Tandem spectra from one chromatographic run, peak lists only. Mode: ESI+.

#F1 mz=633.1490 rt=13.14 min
mz,intensity
197.061,793
223.065,480
225.062,278
285.021,237
300.065,226
301.059,249
371.098,399
372.101,230
373.100,438
633.147,999

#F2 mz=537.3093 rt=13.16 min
mz,intensity
256.261,153
281.046,97
282.278,230
283.285,130
284.291,141
299.058,139
311.294,98
373.095,90
535.302,106
537.308,999

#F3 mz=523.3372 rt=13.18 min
mz,intensity
207.031,400
223.063,999
224.064,328
225.044,779
226.042,242
281.050,346
282.051,261
299.060,725
300.061,325
523.339,683

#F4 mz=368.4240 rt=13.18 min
mz,intensity
178.036,39
184.073,188
264.268,185
266.999,58
281.050,77
281.077,41
285.009,179
299.064,75
355.068,309
368.424,999

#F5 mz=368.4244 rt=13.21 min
mz,intensity
184.074,164
185.074,52
225.038,35
264.269,147
265.030,41
268.975,48
283.026,35
285.012,58
355.069,171
368.424,999

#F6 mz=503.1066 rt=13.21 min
mz,intensity
105.032,79
171.041,112
173.059,174
177.048,100
201.055,999
202.055,198
211.113,84
299.062,118
465.332,67
501.373,85

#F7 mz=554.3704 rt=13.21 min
mz,intensity
223.063,684
225.041,502
227.033,226
299.061,251
311.290,411
431.077,295
537.510,304
551.630,477
551.892,218
554.365,999

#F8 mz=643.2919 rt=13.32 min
mz,intensity
121.014,71
121.100,53
137.009,110
153.002,82
171.010,130
217.167,67
391.307,77
420.128,60
641.528,57
643.290,999

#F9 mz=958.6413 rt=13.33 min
mz,intensity
215.140,142
271.205,109
279.112,171
335.177,153
338.335,100
509.185,218
566.255,121
621.307,999
622.313,495
623.314,213

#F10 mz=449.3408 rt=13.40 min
mz,intensity
207.030,277
223.064,768
224.064,281
225.043,999
225.091,311
361.028,421
429.086,257
430.088,219
431.090,305
449.341,447

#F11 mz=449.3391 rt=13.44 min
mz,intensity
149.046,210
187.075,290
223.064,729
225.042,999
225.086,225
227.037,200
359.022,234
360.034,297
429.087,351
449.340,452

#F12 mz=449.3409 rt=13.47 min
mz,intensity
149.043,317
207.032,389
223.062,820
225.045,956
226.041,513
227.039,250
429.086,356
430.087,336
431.084,545
449.340,999

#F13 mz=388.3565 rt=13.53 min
mz,intensity
60.088,81
105.071,294
138.139,88
178.113,82
223.062,148
225.038,178
297.346,85
299.064,88
386.333,119
388.357,999

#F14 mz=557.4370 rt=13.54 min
mz,intensity
114.090,160
197.065,172
265.266,140
281.113,160
311.295,471
313.259,156
532.549,168
554.552,196
555.556,182
557.436,999

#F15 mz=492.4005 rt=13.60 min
mz,intensity
225.088,162
270.151,141
270.243,799
271.245,214
298.270,151
336.802,127
449.338,390
489.800,203
490.816,140
492.401,999

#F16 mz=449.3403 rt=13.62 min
mz,intensity
171.080,193
187.076,243
207.032,194
223.064,879
225.042,287
225.091,204
359.025,211
429.088,456
431.084,262
449.340,999

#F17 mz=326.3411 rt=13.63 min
mz,intensity
218.008,112
233.898,138
243.885,224
245.882,226
256.890,118
261.892,176
263.892,179
284.908,196
324.329,194
326.341,999

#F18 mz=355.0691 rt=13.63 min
mz,intensity
101.080,253
138.136,281
185.048,231
272.112,256
284.294,614
327.369,265
335.331,253
336.336,478
353.362,999
355.072,250

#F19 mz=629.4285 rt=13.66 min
mz,intensity
195.112,98
223.075,178
225.090,225
251.102,95
265.121,99
267.136,93
293.155,92
447.325,277
448.324,103
629.429,999

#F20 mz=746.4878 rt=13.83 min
mz,intensity
184.072,415
299.061,187
495.263,754
496.268,222
551.325,401
603.530,424
607.381,202
663.450,999
664.454,435
665.457,185

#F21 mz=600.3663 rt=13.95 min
mz,intensity
194.993,68
199.994,59
266.275,90
315.072,69
318.075,63
332.091,570
333.094,187
515.357,64
578.580,64
600.367,999

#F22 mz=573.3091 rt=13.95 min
mz,intensity
121.067,192
224.213,169
264.270,999
265.122,169
449.337,267
479.352,166
515.233,197
558.557,188
571.292,202
573.313,211

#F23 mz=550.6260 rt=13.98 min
mz,intensity
225.044,105
226.044,112
281.295,105
298.353,131
324.329,113
405.239,129
498.282,131
534.565,164
536.524,156
550.625,999

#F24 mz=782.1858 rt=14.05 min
mz,intensity
184.071,371
225.036,245
281.047,245
355.071,267
356.068,285
359.036,245
371.098,411
373.099,472
448.120,236
782.189,999

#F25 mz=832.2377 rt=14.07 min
mz,intensity
149.044,330
167.054,311
221.085,619
225.038,370
239.094,544
281.051,426
299.061,999
355.069,798
359.025,381
832.242,904

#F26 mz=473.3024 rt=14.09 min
mz,intensity
64.008,79
121.014,231
137.013,80
138.008,74
171.016,77
221.096,73
288.049,74
299.061,82
318.694,82
473.299,999

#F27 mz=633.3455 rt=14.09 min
mz,intensity
183.082,174
262.087,180
264.270,692
352.357,178
560.531,165
618.580,572
619.592,171
630.586,198
631.484,174
633.342,999

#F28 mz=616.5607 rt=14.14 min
mz,intensity
223.056,184
236.239,201
247.983,113
252.265,113
264.267,999
282.274,138
475.992,141
602.588,485
614.591,218
616.564,819

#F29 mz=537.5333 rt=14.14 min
mz,intensity
254.283,173
264.268,260
281.293,272
282.277,999
283.280,226
299.304,300
449.337,178
471.796,136
489.803,171
537.530,520

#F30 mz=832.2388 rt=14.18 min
mz,intensity
149.045,480
167.055,281
221.083,483
239.095,528
299.062,624
300.063,251
355.070,999
356.070,324
359.028,262
832.235,602

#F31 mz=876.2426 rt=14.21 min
mz,intensity
221.084,232
239.094,411
285.008,267
299.061,440
355.070,999
356.070,443
357.068,232
359.024,262
415.039,175
503.105,182

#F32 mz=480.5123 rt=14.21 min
mz,intensity
201.054,297
211.112,229
226.215,742
241.115,244
249.130,214
256.261,233
282.280,382
449.336,475
450.345,337
480.513,999

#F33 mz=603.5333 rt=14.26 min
mz,intensity
98.102,256
178.998,228
211.981,228
213.002,303
228.998,264
301.063,212
310.311,243
559.967,212
601.485,620
603.530,999

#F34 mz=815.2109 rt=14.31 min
mz,intensity
239.092,482
252.267,469
264.269,949
285.007,322
299.062,733
355.069,928
356.072,999
359.023,444
634.611,509
796.666,519

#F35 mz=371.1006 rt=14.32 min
mz,intensity
91.026,122
265.017,187
268.977,258
283.037,155
299.058,238
355.067,686
356.069,379
357.067,150
368.424,999
369.425,627

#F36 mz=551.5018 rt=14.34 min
mz,intensity
193.052,114
239.098,131
239.236,113
269.276,114
284.295,207
297.305,109
298.344,159
356.958,109
449.347,123
551.502,999

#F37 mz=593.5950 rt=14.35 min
mz,intensity
264.270,471
281.052,278
297.079,261
299.061,542
310.311,999
311.316,354
355.071,614
576.567,310
577.572,283
593.596,671

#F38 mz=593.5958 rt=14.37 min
mz,intensity
128.070,170
225.044,158
264.266,459
299.061,163
309.327,225
310.310,999
311.316,192
355.069,483
576.568,174
593.591,589

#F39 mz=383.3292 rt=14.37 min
mz,intensity
107.049,158
121.099,97
135.116,192
147.080,114
157.100,137
173.022,103
173.137,122
197.137,111
293.952,110
383.328,999

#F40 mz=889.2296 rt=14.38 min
mz,intensity
221.084,331
239.093,537
285.014,275
295.111,274
299.063,553
355.070,631
356.070,274
359.023,342
360.029,330
429.088,999

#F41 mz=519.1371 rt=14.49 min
mz,intensity
149.044,438
167.053,279
223.067,374
225.039,405
281.050,466
299.061,999
300.065,433
415.028,338
517.370,384
517.436,407

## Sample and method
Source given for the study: mixed oral bacterial isolates
Mass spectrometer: maXis
Preparation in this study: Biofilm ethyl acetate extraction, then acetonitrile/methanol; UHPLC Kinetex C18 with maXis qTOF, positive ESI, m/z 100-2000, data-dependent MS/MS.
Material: biofilm extract
Medium: SHI medium with sucrose
Title: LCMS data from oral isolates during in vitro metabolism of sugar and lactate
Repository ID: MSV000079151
